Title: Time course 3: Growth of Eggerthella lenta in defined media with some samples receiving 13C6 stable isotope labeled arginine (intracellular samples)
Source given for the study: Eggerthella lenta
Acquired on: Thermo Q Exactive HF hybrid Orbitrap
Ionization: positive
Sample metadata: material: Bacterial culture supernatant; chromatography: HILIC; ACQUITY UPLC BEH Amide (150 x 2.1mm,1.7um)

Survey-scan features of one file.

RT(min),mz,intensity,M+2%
8.72,210.185,3.0e4,-
8.72,92.037,1.7e5,-
8.72,192.102,5.1e4,-
8.72,355.877,2.8e4,-
8.72,126.103,2.6e4,-
8.73,223.054,4.1e4,-
8.73,117.066,2.7e4,-
8.74,78.042,5.3e4,-
8.76,196.180,1.7e5,-
8.76,233.122,6.2e4,-
8.77,102.128,2.0e5,-
8.77,130.086,1.7e5,-
8.77,231.111,1.6e5,-
8.77,196.184,7.5e4,-
8.77,196.151,6.7e4,-
8.77,239.149,4.0e4,-
8.77,106.050,3.7e4,-
8.77,182.124,3.5e4,-
8.77,123.055,2.9e4,-
8.77,584.860,2.7e4,-
8.78,105.045,1.8e5,-
8.78,215.081,9.2e4,-
8.78,176.103,4.1e4,-
8.78,140.997,3.9e4,-
8.78,314.850,3.9e4,-
8.78,96.052,2.7e4,-
8.79,214.112,2.7e5,-
8.79,198.177,2.5e5,-
8.79,214.064,2.3e5,-
8.79,213.207,9.1e4,-
8.79,130.159,7.5e4,-
8.79,228.233,4.6e4,-
8.79,96.081,2.9e4,-
8.80,220.170,5.4e4,-
8.80,562.846,2.8e4,-
8.81,217.083,2.7e4,-
8.82,114.091,3.2e5,-
8.82,214.972,1.7e5,-
8.82,200.074,6.4e4,-
8.82,182.190,4.9e4,-
8.82,154.044,3.9e4,-
8.82,182.962,3.8e4,-
8.82,200.185,2.9e4,-
8.83,111.092,1.7e5,-
8.83,213.213,1.7e5,-
8.83,150.058,1.5e5,-
8.83,97.969,1.5e5,-
8.83,198.196,7.7e4,-
8.83,195.399,3.7e4,-
8.83,118.070,3.5e4,-
8.84,197.168,1.0e5,-
8.84,64.016,8.8e4,-
8.84,227.219,3.1e4,-
8.84,147.984,3.1e4,-
8.84,225.205,2.9e4,-
8.85,106.050,3.8e4,-
8.85,198.124,3.4e4,-
8.85,650.397,2.7e4,-
8.86,214.067,2.6e5,-
8.86,70.065,1.9e5,-
8.86,114.066,1.2e5,-
8.86,214.122,7.3e4,-
8.86,231.130,6.0e4,-
8.86,223.054,3.6e4,-
8.86,81.033,3.1e4,-
8.86,181.988,2.6e4,-
8.87,214.134,5.7e4,-
8.87,277.910,3.0e4,-
8.89,200.074,4.7e4,-
8.89,159.027,4.3e4,-
8.90,214.119,1.1e5,-
8.90,184.181,3.9e4,-
8.90,132.066,2.8e4,-
8.91,201.976,3.1e4,-
8.91,91.042,3.1e4,-
8.93,88.076,2.0e5,-
8.94,78.042,5.5e4,-
8.94,112.112,3.1e4,-
8.94,218.084,2.9e4,-
8.94,154.134,2.6e4,-
8.94,606.872,2.6e4,-
8.95,195.123,4.3e4,-
8.96,70.065,1.8e5,-
8.96,214.112,1.6e5,-
8.96,215.081,1.1e5,-
8.96,119.086,6.8e4,-
8.96,196.153,5.3e4,-
8.96,220.170,4.9e4,-
8.96,239.149,3.3e4,-
8.97,95.049,3.0e5,-
8.97,105.045,1.8e5,-
8.97,133.032,3.9e4,-
8.98,196.221,5.5e4,-
8.98,216.073,5.4e4,-
8.98,140.126,2.8e4,-
9.01,75.100,3.2e5,-
9.01,198.181,2.0e5,-
9.01,196.180,1.5e5,-
9.01,150.058,1.4e5,-
9.01,215.104,9.6e4,-
9.01,98.071,8.8e4,-
9.01,159.027,4.9e4,-
9.01,540.332,4.7e4,-
9.01,142.962,3.9e4,-
9.01,76.076,3.4e4,-
9.02,606.370,5.5e4,-
9.02,84.960,3.9e4,-
9.02,147.984,2.8e4,-
9.03,274.274,3.8e4,-
9.05,214.145,2.8e5,-
9.05,214.978,9.5e4,-
9.05,106.050,4.1e4,-
9.05,94.065,3.4e4,-
9.05,188.129,3.0e4,-
9.05,80.049,2.8e4,-
9.05,87.044,2.6e4,-
9.06,233.122,6.4e4,-
9.06,196.119,6.1e4,-
9.07,214.067,2.4e5,-
9.07,206.067,4.0e4,-
9.07,223.054,3.5e4,-
9.07,73.089,2.9e4,-
9.08,100.078,3.1e4,-
9.09,121.087,2.7e4,-
9.09,196.945,2.6e4,-
9.10,216.081,1.4e5,-
9.10,119.086,6.8e4,-
9.10,196.219,5.3e4,-
9.10,228.233,5.1e4,-
9.10,195.399,3.6e4,-
9.10,512.823,3.2e4,-
9.10,628.383,3.0e4,-
9.10,160.031,2.7e4,-
9.11,88.076,2.3e5,-
9.11,196.179,1.5e5,-
9.11,199.975,7.2e4,-
9.13,213.207,8.7e4,-
9.13,181.988,3.1e4,-
9.14,214.112,2.0e5,-
9.14,214.130,4.8e4,-
9.14,215.151,4.3e4,-
9.14,198.124,3.4e4,-
9.14,288.196,3.4e4,-
9.14,132.066,3.1e4,-
9.15,158.035,4.2e4,-
9.15,95.060,3.0e4,-
9.16,198.181,1.8e5,-
9.16,231.111,1.4e5,-
9.16,164.930,9.8e4,-
9.16,198.196,5.6e4,-
9.16,158.018,4.8e4,-
9.16,159.026,3.8e4,-
9.16,106.050,3.7e4,-
9.16,521.773,3.3e4,-
9.16,200.185,2.9e4,-
9.17,197.168,8.4e4,-
9.18,75.100,3.1e5,-
9.18,102.128,1.6e5,-
9.18,215.105,1.0e5,-
9.18,196.156,1.0e5,-
9.18,214.053,8.7e4,-
9.18,196.187,7.6e4,-
9.18,232.114,5.8e4,-
9.18,210.185,3.4e4,-
9.19,70.065,2.5e5,-
9.19,219.048,5.8e4,-
9.19,132.104,5.5e4,-
9.19,215.077,4.3e4,-
9.19,183.989,4.0e4,-
9.19,118.070,3.7e4,-
9.20,214.029,2.0e5,-
9.20,214.036,1.9e5,-
9.20,200.074,4.8e4,-
9.20,118.088,3.8e4,-
9.20,166.098,3.8e4,-
9.21,261.918,6.5e4,-
9.21,157.019,2.9e4,-
9.22,214.116,1.5e5,-
9.22,195.123,4.8e4,-
9.22,562.846,4.1e4,-
9.22,218.212,3.4e4,-
9.22,218.084,3.4e4,-
9.22,96.052,3.0e4,-
9.22,101.071,2.8e4,-
9.23,130.086,1.8e5,-
9.23,214.057,1.4e5,-
9.23,119.086,6.9e4,-
9.23,231.130,6.4e4,-
9.23,73.089,3.2e4,-
9.23,198.237,2.7e4,-
9.23,198.135,2.7e4,-
9.24,88.076,2.1e5,-
9.25,606.872,2.9e4,-
9.27,142.962,3.2e4,-
9.29,242.874,4.7e4,-
9.29,161.026,3.5e4,-
9.30,196.152,6.4e4,-
9.30,158.035,5.5e4,-
9.30,200.164,3.0e4,-
9.30,119.071,2.8e4,-
